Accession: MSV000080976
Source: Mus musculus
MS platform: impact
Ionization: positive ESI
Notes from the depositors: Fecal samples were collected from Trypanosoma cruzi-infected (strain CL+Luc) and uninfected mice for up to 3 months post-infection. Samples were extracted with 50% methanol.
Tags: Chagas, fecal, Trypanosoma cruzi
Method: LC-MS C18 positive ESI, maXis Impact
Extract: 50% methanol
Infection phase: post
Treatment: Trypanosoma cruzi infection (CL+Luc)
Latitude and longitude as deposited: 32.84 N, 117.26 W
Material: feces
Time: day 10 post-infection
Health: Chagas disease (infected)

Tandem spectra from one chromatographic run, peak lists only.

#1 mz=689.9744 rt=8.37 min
103.0422: 264
117.0943: 999
157.1227: 368
175.1355: 979
233.1770: 373
375.1973: 445
389.2489: 447
433.2426: 294
447.2939: 603
491.2813: 445
505.3376: 312
549.3297: 517
663.9576: 271
665.4107: 324

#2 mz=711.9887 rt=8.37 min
103.0407: 338
115.0785: 359
117.0944: 999
157.1282: 466
175.1367: 663
233.1787: 410
389.2534: 456
447.2930: 433
708.4714: 559
708.7983: 379
708.9813: 454
709.1266: 602
709.4562: 839
710.4396: 379

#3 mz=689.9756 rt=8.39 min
103.0436: 440
115.0789: 328
117.0946: 999
157.1235: 433
175.1354: 603
186.1257: 379
233.1763: 342
389.2492: 366
433.2418: 478
447.2898: 392
491.2815: 283
607.3660: 369
665.4078: 419
686.4664: 567

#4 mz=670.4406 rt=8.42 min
87.0492: 32
99.0851: 36
115.0795: 33
117.0589: 39
117.0954: 68
133.0887: 30
175.1368: 51
331.1736: 27
389.2182: 42
447.2996: 30
505.3004: 28
641.4287: 33
641.9329: 30
670.4391: 999

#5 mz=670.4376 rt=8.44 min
117.0574: 23
117.0948: 62
175.1359: 49
186.1248: 31
233.1771: 26
313.1991: 24
389.2159: 36
389.2531: 28
447.2572: 26
447.2926: 22
505.2992: 34
621.3823: 24
641.4379: 30
670.4382: 999

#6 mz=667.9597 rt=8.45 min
87.0475: 240
117.0567: 251
117.0961: 599
175.1357: 322
313.2008: 271
389.2172: 283
447.2559: 378
505.3004: 278
563.3373: 264
621.3782: 254
641.9368: 318
664.7625: 999
665.0991: 805
665.4382: 698

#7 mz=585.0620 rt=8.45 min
115.0790: 435
117.0952: 999
133.0872: 438
166.0925: 334
175.1351: 677
313.2042: 449
331.2063: 377
371.2442: 469
389.2547: 835
437.2336: 541
447.2878: 820
462.2741: 322
553.3187: 501
583.3938: 426

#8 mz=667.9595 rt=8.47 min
99.0850: 177
117.0953: 351
175.1357: 257
389.2545: 210
447.2888: 189
505.2981: 154
621.3889: 183
641.4363: 328
641.9321: 158
664.4545: 301
664.7607: 630
665.0972: 999
665.4310: 385
665.7686: 257

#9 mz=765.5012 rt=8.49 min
115.0790: 32
117.0945: 78
157.1076: 42
175.1358: 56
186.1261: 32
233.1751: 45
313.2009: 30
389.2529: 48
447.2928: 35
463.2507: 32
521.2971: 29
637.3753: 42
695.4133: 41
765.4993: 999

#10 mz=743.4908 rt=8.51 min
99.0852: 25
117.0949: 97
157.1241: 41
175.1358: 72
186.1261: 31
233.1784: 28
389.2528: 39
447.2897: 41
505.3342: 40
535.3073: 27
593.3519: 30
651.3887: 24
709.4437: 26
743.4859: 999

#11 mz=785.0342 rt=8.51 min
99.0848: 300
115.0795: 244
117.0945: 999
157.1259: 275
158.0780: 230
175.1375: 663
186.1280: 221
233.1781: 362
389.2534: 291
447.2955: 253
507.2749: 229
781.0269: 430
781.5272: 924
782.0281: 480

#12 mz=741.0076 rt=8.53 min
99.0845: 293
115.0789: 279
117.0949: 999
157.1064: 308
157.1245: 394
175.1364: 695
186.1276: 316
233.1772: 340
389.2506: 368
419.2245: 285
447.2942: 342
651.3950: 316
709.4308: 335
737.4988: 287

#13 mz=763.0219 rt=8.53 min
117.0949: 787
157.1069: 349
157.1229: 362
175.1357: 999
233.1757: 549
313.2015: 320
331.2102: 289
389.2511: 337
405.2106: 339
447.2971: 304
637.3735: 280
695.4212: 466
753.4659: 291
759.5165: 844

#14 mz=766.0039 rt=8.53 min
117.0951: 96
157.1048: 30
175.1353: 87
186.1255: 37
233.1765: 58
389.2492: 78
447.2948: 52
505.3321: 39
521.2889: 32
579.3325: 38
637.3732: 43
695.4167: 49
753.4519: 34
766.0005: 999

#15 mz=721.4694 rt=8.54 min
103.0431: 34
115.0797: 27
117.0949: 63
157.1243: 25
175.1357: 62
186.1273: 26
233.1756: 29
313.1998: 26
389.2528: 47
447.2948: 42
491.2825: 37
549.3225: 29
665.4113: 28
721.4719: 999

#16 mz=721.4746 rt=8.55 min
103.0437: 31
117.0950: 84
157.1067: 28
175.1372: 47
186.1260: 26
233.1752: 27
375.1993: 29
389.2523: 41
433.2428: 31
447.2944: 34
491.2869: 32
549.3217: 26
665.4095: 30
721.4738: 999

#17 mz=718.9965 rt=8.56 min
87.0489: 319
103.0438: 414
117.0944: 999
157.1261: 484
175.1355: 747
186.1267: 291
233.1753: 456
375.1979: 315
389.2496: 368
433.2414: 388
447.2922: 368
491.2776: 259
607.3616: 310
665.4107: 333

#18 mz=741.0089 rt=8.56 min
99.0855: 308
117.0940: 999
157.1234: 335
175.1365: 696
186.1258: 317
233.1769: 544
389.2520: 548
409.2675: 351
447.2964: 421
467.3146: 323
505.3317: 484
593.3510: 309
737.4966: 605
738.0032: 325

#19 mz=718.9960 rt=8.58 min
99.0841: 298
103.0430: 298
117.0949: 999
157.1226: 261
175.1344: 609
233.1777: 366
375.2049: 277
389.2511: 367
433.2468: 275
447.2929: 429
491.2789: 309
549.3279: 291
607.3660: 229
715.4695: 285

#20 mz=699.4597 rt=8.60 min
99.0845: 37
117.0585: 45
117.0938: 91
133.0909: 49
157.1240: 30
175.1367: 64
177.1171: 30
233.1776: 31
389.2523: 29
447.2762: 30
563.3498: 34
670.4527: 28
697.4211: 41
699.4598: 999

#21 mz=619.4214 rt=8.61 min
87.0493: 296
108.0914: 282
117.0947: 999
133.0888: 388
175.1358: 576
177.1166: 326
188.1056: 286
233.1790: 332
389.2569: 675
429.2862: 298
447.2922: 545
484.2955: 440
505.3345: 558
597.3519: 302

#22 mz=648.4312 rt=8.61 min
99.0849: 82
117.0954: 150
175.1347: 76
389.2497: 85
447.2974: 119
519.3127: 67
612.4121: 291
612.9164: 242
613.4126: 104
645.0790: 221
645.4133: 171
645.4655: 77
645.7441: 101
648.4235: 999

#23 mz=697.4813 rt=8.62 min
99.0843: 288
115.0791: 396
117.0944: 999
133.0903: 372
166.0945: 268
175.1342: 699
233.1764: 363
389.2191: 267
447.2589: 417
505.3005: 439
621.3978: 280
639.7595: 298
670.4619: 308
670.9550: 287

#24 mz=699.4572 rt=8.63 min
99.0850: 24
117.0595: 31
117.0946: 86
175.1357: 44
186.1273: 25
233.1789: 32
389.2153: 37
389.2502: 34
447.2626: 27
447.2908: 36
505.3011: 35
670.4567: 31
679.4211: 30
699.4594: 999

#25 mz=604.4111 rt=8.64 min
99.0835: 415
117.0940: 858
133.0895: 559
175.1368: 929
177.1154: 362
313.1996: 491
371.2426: 454
389.2527: 999
433.2604: 503
437.2375: 494
447.2943: 725
495.2818: 355
505.3351: 617
553.3220: 390

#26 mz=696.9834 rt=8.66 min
117.0587: 421
117.0946: 999
157.1249: 730
175.1354: 912
233.1769: 339
389.2521: 449
447.2555: 324
447.2926: 484
505.3012: 455
563.3368: 369
621.3751: 298
670.4567: 303
679.4280: 303
693.4738: 796

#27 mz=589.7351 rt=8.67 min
99.0838: 336
117.0948: 817
133.0891: 616
175.1371: 740
313.1991: 387
331.2132: 413
371.2301: 440
389.2491: 770
393.2118: 530
447.2903: 999
451.2469: 378
505.3312: 828
563.3728: 415
567.3321: 349

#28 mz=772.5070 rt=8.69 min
99.0844: 31
117.0944: 90
157.1082: 40
157.1225: 44
175.1349: 58
186.1268: 32
233.1782: 39
389.2534: 38
447.2932: 32
505.3343: 37
593.3519: 48
709.4376: 39
767.4750: 33
772.5085: 999

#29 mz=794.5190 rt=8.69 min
117.0944: 81
157.1058: 41
157.1243: 40
175.1358: 64
186.1279: 42
233.1761: 35
389.2524: 55
447.2942: 40
505.3331: 35
521.2915: 35
563.3774: 34
637.3787: 36
753.4623: 42
794.5216: 999

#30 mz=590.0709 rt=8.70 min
89.0645: 548
117.0939: 619
175.1361: 999
313.2009: 511
331.2094: 695
389.2617: 778
393.2124: 755
447.2953: 608
451.2510: 548
505.3364: 890
519.2622: 466
563.3763: 627
567.3364: 639
587.5530: 635

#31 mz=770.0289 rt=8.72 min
103.0424: 337
117.0945: 999
157.1054: 309
157.1275: 348
175.1357: 907
186.1266: 313
233.1783: 389
389.2512: 288
419.2303: 297
447.2954: 455
651.3925: 447
709.4353: 379
767.4775: 311
768.4769: 264

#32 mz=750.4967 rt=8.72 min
117.0947: 68
157.1252: 37
175.1358: 56
186.1263: 34
233.1781: 32
389.2508: 36
447.2962: 42
665.4105: 37
723.4495: 34
747.4846: 72
747.8268: 82
748.1567: 58
748.4905: 32
750.4949: 999

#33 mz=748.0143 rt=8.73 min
99.0851: 226
103.0433: 203
117.0948: 482
157.1264: 258
175.1362: 388
233.1774: 278
389.2526: 280
447.2950: 208
549.3307: 212
607.3649: 195
744.8481: 726
745.1822: 999
745.5145: 646
745.8536: 283

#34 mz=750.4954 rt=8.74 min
117.0951: 54
157.1072: 41
175.1349: 61
389.2527: 32
447.2955: 44
491.2813: 35
549.3271: 29
607.3637: 37
723.4470: 29
747.4875: 75
747.8228: 128
748.1539: 70
748.4921: 38
750.4949: 999

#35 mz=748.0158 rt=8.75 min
103.0431: 194
117.0946: 535
157.1076: 277
157.1242: 217
175.1356: 557
186.1279: 193
233.1755: 234
389.2514: 230
447.2950: 241
607.3693: 172
744.8458: 992
745.1819: 999
745.5170: 614
745.8522: 348

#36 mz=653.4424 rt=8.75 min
99.0828: 290
115.0801: 332
117.0951: 999
133.0880: 422
175.1358: 553
371.2358: 281
389.2464: 718
419.2435: 277
447.2968: 813
505.3344: 612
563.3758: 351
583.3278: 336
641.3691: 372
651.4030: 330

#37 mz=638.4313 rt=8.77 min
89.0642: 536
99.0842: 477
115.0783: 481
117.0932: 999
133.0881: 674
157.1267: 420
175.1354: 489
177.1135: 512
331.2083: 462
389.2524: 943
447.2904: 946
505.3353: 466
563.3732: 481
621.4165: 471

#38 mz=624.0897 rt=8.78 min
87.0474: 211
117.0948: 672
133.0893: 259
157.1066: 179
175.1359: 450
177.1151: 194
233.1766: 189
313.2036: 220
371.2390: 182
389.2528: 426
447.2945: 365
505.3345: 274
621.4187: 264
622.0281: 999

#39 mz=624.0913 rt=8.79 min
99.0833: 319
117.0948: 832
133.0908: 339
175.1357: 369
331.2118: 251
389.2512: 519
447.2930: 585
495.2785: 298
505.3355: 396
553.3185: 325
563.3771: 368
611.3597: 297
621.4106: 295
622.0264: 999

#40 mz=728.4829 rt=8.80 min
99.0850: 25
117.0590: 24
117.0946: 99
157.1247: 29
175.1351: 61
186.1272: 31
389.2173: 29
389.2511: 37
447.2553: 29
447.2943: 46
505.3023: 33
563.3582: 31
679.4340: 30
728.4805: 999

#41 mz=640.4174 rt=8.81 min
117.0947: 130
133.0877: 72
175.1352: 102
313.1993: 65
331.2062: 77
389.2497: 153
447.2929: 110
505.3312: 124
542.3337: 68
563.3718: 63
597.3429: 101
621.4147: 79
637.6820: 74
640.4176: 999

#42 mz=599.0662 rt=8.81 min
103.0425: 84
117.0958: 153
175.1351: 110
331.2098: 80
363.1663: 112
389.2484: 144
447.2916: 150
505.3346: 136
595.3310: 84
596.0573: 937
596.3929: 999
596.7288: 699
597.0584: 168
597.3940: 88

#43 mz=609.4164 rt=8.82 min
99.0844: 348
115.0787: 380
117.0960: 663
133.0896: 386
144.0796: 317
157.1246: 307
175.1363: 697
313.1985: 323
389.2520: 583
393.2077: 417
411.2474: 302
447.2923: 999
505.3365: 522
563.3730: 416

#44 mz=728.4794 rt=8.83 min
99.0850: 30
117.0574: 42
117.0944: 79
175.1350: 71
233.1750: 35
389.2162: 35
389.2511: 56
447.2582: 36
447.2910: 50
505.3331: 42
563.3431: 30
563.3738: 32
621.3868: 30
728.4797: 999

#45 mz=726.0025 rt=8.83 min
99.0843: 366
115.0790: 380
117.0584: 478
117.0952: 999
157.1068: 368
157.1251: 348
175.1357: 877
233.1748: 485
389.2484: 508
447.2603: 372
447.2936: 411
505.2984: 530
621.3897: 431
722.4935: 356

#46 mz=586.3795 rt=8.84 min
89.0637: 100
115.0771: 115
117.0958: 170
175.1349: 138
299.1416: 194
319.1367: 104
331.2084: 136
377.1777: 98
389.2501: 220
447.2926: 225
505.3283: 148
506.3417: 95
583.3797: 111
586.3770: 999

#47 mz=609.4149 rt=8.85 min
99.0844: 299
117.0947: 696
133.0893: 351
175.1367: 761
313.2012: 438
331.2108: 392
371.2447: 357
389.2491: 660
393.2138: 618
447.2904: 999
451.2546: 310
505.3341: 748
563.3734: 597
567.3335: 392

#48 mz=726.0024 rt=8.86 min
87.0493: 413
99.0839: 424
108.0904: 355
117.0947: 988
175.1363: 999
233.1770: 333
389.2522: 495
447.2900: 545
505.3367: 308
563.3436: 307
679.4290: 328
699.4792: 371
722.4904: 964
722.9917: 320

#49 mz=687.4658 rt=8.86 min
89.0633: 435
99.0841: 378
117.0947: 999
133.0884: 722
175.1358: 501
177.1150: 256
233.1791: 459
447.2904: 415
505.3307: 494
629.4220: 552
629.7578: 490
679.4621: 271
684.4427: 360
685.4598: 332

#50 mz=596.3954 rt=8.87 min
117.0942: 144
133.0904: 59
144.0808: 60
175.1379: 74
233.1748: 67
313.1993: 86
331.2072: 78
389.2505: 176
447.2914: 178
476.3022: 53
505.3298: 156
563.3710: 102
581.3525: 107
596.3929: 999

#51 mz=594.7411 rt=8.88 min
117.0946: 925
144.0801: 351
175.1363: 571
177.1140: 384
313.1983: 338
349.1818: 383
371.2352: 335
389.2465: 999
447.2924: 868
505.3319: 484
523.3109: 310
563.3747: 574
591.3828: 319
592.1287: 403

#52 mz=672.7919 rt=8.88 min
87.0473: 76
89.0644: 59
99.0852: 90
115.0782: 61
117.0948: 193
133.0897: 130
157.1259: 62
175.1343: 103
177.1146: 65
447.2938: 64
669.4411: 207
669.9478: 187
670.4562: 999
670.9561: 641

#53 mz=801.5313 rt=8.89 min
115.0783: 41
117.0949: 93
157.1242: 38
175.1362: 60
186.1270: 44
233.1762: 37
389.2497: 38
447.2913: 52
505.3306: 38
535.3104: 37
651.3929: 39
709.4344: 50
767.4730: 44
801.5275: 999

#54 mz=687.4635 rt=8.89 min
89.0637: 373
99.0840: 401
117.0942: 999
133.0886: 434
175.1362: 639
233.1775: 385
389.2520: 430
447.2961: 399
505.3327: 405
563.3776: 461
621.4159: 335
629.4260: 454
629.7622: 576
630.0889: 393

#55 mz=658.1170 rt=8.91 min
87.0483: 275
89.0642: 358
99.0843: 290
115.0789: 358
117.0949: 999
133.0901: 548
157.1256: 349
175.1363: 761
177.1147: 333
389.2512: 479
447.2930: 423
505.3351: 434
563.3742: 297
621.4154: 324

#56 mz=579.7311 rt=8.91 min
87.0490: 310
115.0799: 292
117.0952: 935
133.0879: 353
175.1328: 406
299.1403: 403
313.2029: 373
389.2522: 789
421.2381: 308
447.2889: 999
483.3035: 289
505.3357: 512
537.3260: 397
563.3749: 599

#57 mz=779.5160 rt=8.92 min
81.0362: 36
99.0853: 36
117.0949: 89
157.1250: 50
175.1363: 79
186.1269: 37
233.1778: 41
389.2519: 65
447.2949: 58
491.2863: 45
505.3329: 39
665.4136: 41
723.4497: 39
779.5160: 999

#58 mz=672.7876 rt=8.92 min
99.0857: 181
117.0950: 283
133.0896: 167
175.1357: 223
233.1795: 119
313.1980: 129
389.2524: 166
447.2912: 169
505.3381: 156
563.3762: 131
641.3758: 144
669.4449: 288
670.4548: 999
670.9572: 919

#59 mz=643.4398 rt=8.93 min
87.0482: 609
89.0640: 431
99.0847: 464
115.0791: 750
117.0944: 861
133.0882: 909
157.1255: 458
175.1374: 999
389.2504: 510
447.2897: 627
505.3311: 420
521.3328: 382
609.3806: 437
640.4086: 588

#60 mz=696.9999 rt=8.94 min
99.0833: 238
108.0891: 210
117.0945: 999
157.1243: 330
175.1361: 887
186.1269: 214
233.1769: 414
331.2112: 376
389.2547: 446
447.2936: 932
505.3324: 574
563.3789: 586
621.4218: 394
679.4581: 356

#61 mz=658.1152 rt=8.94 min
99.0854: 520
115.0797: 329
117.0944: 832
133.0899: 535
157.1264: 367
175.1359: 999
177.1147: 381
233.1781: 357
389.2526: 687
447.2888: 810
505.3312: 634
597.3409: 312
621.4208: 344
655.4059: 349

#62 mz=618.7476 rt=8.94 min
99.0855: 258
103.0430: 281
117.0954: 422
175.1352: 323
331.2093: 264
389.2537: 396
447.2952: 404
505.3315: 303
563.3778: 260
595.3281: 220
615.4037: 999
615.7364: 885
616.0703: 696
616.7424: 239

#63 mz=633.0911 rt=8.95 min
117.0948: 116
133.0881: 67
157.1267: 60
175.1374: 120
389.2495: 100
447.2921: 149
505.3372: 92
563.3732: 84
629.7243: 64
630.0805: 971
630.4147: 999
630.7504: 729
631.0822: 299
631.4084: 115

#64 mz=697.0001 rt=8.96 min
99.0834: 245
115.0792: 255
117.0951: 999
157.1081: 228
157.1239: 292
175.1360: 625
233.1782: 410
331.2101: 248
389.2518: 533
447.2929: 648
505.3365: 554
563.3770: 429
621.4180: 398
679.4562: 243

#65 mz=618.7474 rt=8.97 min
87.0488: 129
115.0797: 117
117.0946: 232
175.1359: 120
363.1666: 89
389.2543: 141
447.2954: 165
505.3366: 172
595.3320: 87
615.4045: 804
615.7395: 999
616.0736: 542
616.4089: 258
616.7366: 97

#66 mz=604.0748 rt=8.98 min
87.0485: 356
117.0948: 711
133.0897: 256
319.1384: 226
371.2419: 284
377.1806: 285
389.2505: 576
447.2934: 474
493.2601: 253
505.3323: 254
563.3785: 311
600.7292: 744
601.0655: 999
601.3990: 540

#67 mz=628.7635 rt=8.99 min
87.0484: 356
115.0793: 431
117.0955: 999
133.0897: 357
175.1350: 562
177.1141: 296
233.1777: 283
389.2519: 600
447.2937: 679
505.3323: 501
563.3757: 436
567.3321: 365
621.4161: 300
625.3946: 334

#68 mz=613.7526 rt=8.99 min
89.0641: 158
99.0846: 160
117.0949: 394
133.0908: 187
157.1248: 194
175.1364: 380
233.1782: 160
331.2114: 196
389.2515: 381
447.2926: 321
505.3313: 277
611.0637: 174
611.3926: 999
611.8942: 528

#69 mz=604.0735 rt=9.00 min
99.0837: 81
117.0944: 179
157.1244: 119
175.1356: 81
313.2007: 121
331.2073: 102
389.2510: 181
447.2910: 245
505.3333: 197
551.3085: 82
600.7299: 661
601.0638: 999
601.3984: 532
601.7304: 331

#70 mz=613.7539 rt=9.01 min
99.0840: 334
117.0944: 717
133.0903: 490
175.1355: 423
313.1985: 307
349.1852: 320
355.0735: 500
389.2536: 544
447.2912: 827
505.3324: 546
563.3736: 339
581.3524: 272
611.3923: 999
611.8937: 655

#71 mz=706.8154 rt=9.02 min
89.0637: 376
99.0853: 413
115.0802: 408
117.0940: 999
133.0894: 909
144.0822: 300
157.1247: 365
175.1363: 821
177.1161: 403
233.1766: 330
648.7720: 273
649.1003: 350
649.4394: 254
695.4539: 282

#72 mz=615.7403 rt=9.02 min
99.0840: 48
117.0941: 178
133.0896: 69
175.1364: 82
313.2003: 59
371.2389: 50
389.2445: 122
418.2561: 63
447.2915: 140
505.3329: 131
563.3741: 61
581.3505: 63
612.3884: 49
615.7393: 999

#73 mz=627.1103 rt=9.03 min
117.0945: 211
223.0665: 538
225.0456: 305
285.0136: 314
299.0625: 443
355.0714: 999
356.0710: 260
359.0304: 223
371.0999: 192
389.2523: 199
447.2920: 218
505.3316: 169
563.3781: 164
625.4019: 254

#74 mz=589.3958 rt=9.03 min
99.0845: 147
117.0946: 341
157.1264: 259
175.1344: 179
301.1559: 513
331.2090: 142
389.2508: 287
447.2871: 292
505.3388: 145
586.0536: 999
586.3887: 947
586.7185: 427
587.0458: 200
587.5453: 170

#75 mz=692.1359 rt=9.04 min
87.0486: 289
89.0641: 350
99.0845: 455
115.0790: 428
117.0941: 999
133.0891: 609
175.1353: 709
177.1151: 317
389.2507: 291
447.2893: 402
505.3289: 340
563.3708: 259
621.4202: 275
688.7773: 299

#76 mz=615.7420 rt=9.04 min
87.0487: 62
117.0940: 136
133.0890: 64
175.1354: 71
186.1254: 59
313.1980: 72
349.1803: 63
371.2398: 92
389.2475: 182
418.2544: 76
447.2892: 192
505.3311: 128
563.3720: 109
615.7377: 999

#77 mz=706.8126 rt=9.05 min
87.0484: 271
99.0842: 285
115.0797: 305
117.0946: 999
133.0895: 527
144.0806: 395
157.1234: 324
166.0934: 271
175.1356: 848
177.1144: 300
233.1790: 322
447.2952: 338
649.1006: 387
649.4323: 288

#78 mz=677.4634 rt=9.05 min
89.0640: 363
99.0842: 468
115.0777: 305
117.0948: 999
133.0891: 662
157.1246: 369
175.1360: 471
177.1134: 381
233.1740: 280
349.1848: 283
405.2473: 338
505.3326: 357
674.1093: 358
674.4324: 348

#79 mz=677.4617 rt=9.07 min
87.0493: 458
89.0646: 560
99.0853: 362
115.0790: 509
117.0945: 999
133.0894: 884
157.1247: 477
175.1354: 741
177.1151: 637
233.1781: 391
389.2499: 370
505.3314: 369
674.1045: 336
674.4463: 365

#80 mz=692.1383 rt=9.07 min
89.0638: 286
99.0844: 235
115.0795: 283
117.0946: 999
133.0896: 630
157.1233: 331
175.1356: 594
177.1171: 321
233.1765: 395
389.2502: 245
447.2898: 501
505.3299: 352
563.3770: 280
688.7790: 493

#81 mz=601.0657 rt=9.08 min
117.0949: 174
133.0897: 59
175.1356: 122
305.1594: 72
313.1995: 81
363.1981: 87
371.2408: 83
389.2516: 100
447.2938: 168
448.2964: 64
505.3347: 145
563.3748: 104
595.3649: 98
601.0643: 999

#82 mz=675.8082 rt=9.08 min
87.0483: 464
89.0646: 485
99.0845: 483
115.0798: 291
117.0946: 999
133.0894: 625
157.1254: 452
175.1345: 686
177.1151: 441
233.1763: 387
389.2480: 347
447.2906: 321
505.3287: 363
674.1009: 332

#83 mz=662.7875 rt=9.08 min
87.0489: 389
99.0841: 381
115.0783: 398
117.0940: 999
133.0889: 490
157.1248: 396
175.1361: 684
177.1145: 487
233.1770: 383
377.2164: 377
389.2517: 347
447.2888: 473
659.4371: 509
659.7606: 532

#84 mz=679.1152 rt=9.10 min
87.0487: 68
89.0647: 87
117.0953: 156
133.0898: 116
175.1365: 132
177.1154: 56
389.2513: 101
433.2744: 54
447.2897: 124
505.3380: 106
563.3768: 60
676.4269: 73
677.4258: 64
679.1159: 999

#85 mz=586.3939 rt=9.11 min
117.0960: 92
175.1387: 64
301.1590: 140
313.1991: 77
331.2109: 89
371.2440: 56
374.2316: 56
389.2509: 191
432.2706: 97
447.2937: 136
505.3343: 126
563.3775: 95
584.6221: 95
586.3879: 999

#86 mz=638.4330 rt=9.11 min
87.0487: 573
117.0955: 826
133.0890: 363
157.1254: 252
175.1352: 405
233.1757: 247
389.2533: 499
447.2949: 510
505.3351: 377
563.3829: 328
621.4246: 307
635.0853: 990
635.4221: 999
635.7544: 248

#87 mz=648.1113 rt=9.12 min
89.0639: 425
99.0853: 319
115.0788: 503
117.0948: 999
133.0899: 591
157.1254: 381
175.1369: 450
177.1147: 334
389.2523: 401
391.2342: 322
447.2883: 362
551.3394: 307
644.7561: 556
645.0892: 476

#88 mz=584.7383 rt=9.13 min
117.0953: 618
175.1366: 383
301.1569: 461
313.2012: 422
331.2119: 401
375.2328: 307
389.2517: 999
435.2560: 623
447.2940: 903
490.3160: 298
505.3341: 532
551.3401: 316
563.3785: 493
582.3659: 513

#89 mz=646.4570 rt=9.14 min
89.0640: 463
115.0804: 412
117.0946: 999
133.0893: 813
157.1237: 405
175.1348: 861
233.1764: 415
389.2557: 449
447.2930: 849
505.3392: 474
623.3974: 397
643.1614: 451
643.3929: 524
644.7559: 522

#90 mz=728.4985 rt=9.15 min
117.0946: 76
157.1063: 25
175.1357: 48
186.1267: 37
233.1767: 33
313.1991: 25
389.2505: 70
447.2928: 82
505.3329: 80
563.3766: 60
564.3775: 25
621.4165: 43
679.4581: 51
728.4982: 999

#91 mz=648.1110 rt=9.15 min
89.0645: 269
115.0793: 265
117.0946: 999
133.0900: 568
157.1255: 298
175.1349: 465
233.1745: 337
389.2516: 475
447.2932: 406
505.3341: 430
563.3777: 278
621.4128: 316
625.3790: 233
645.0898: 267
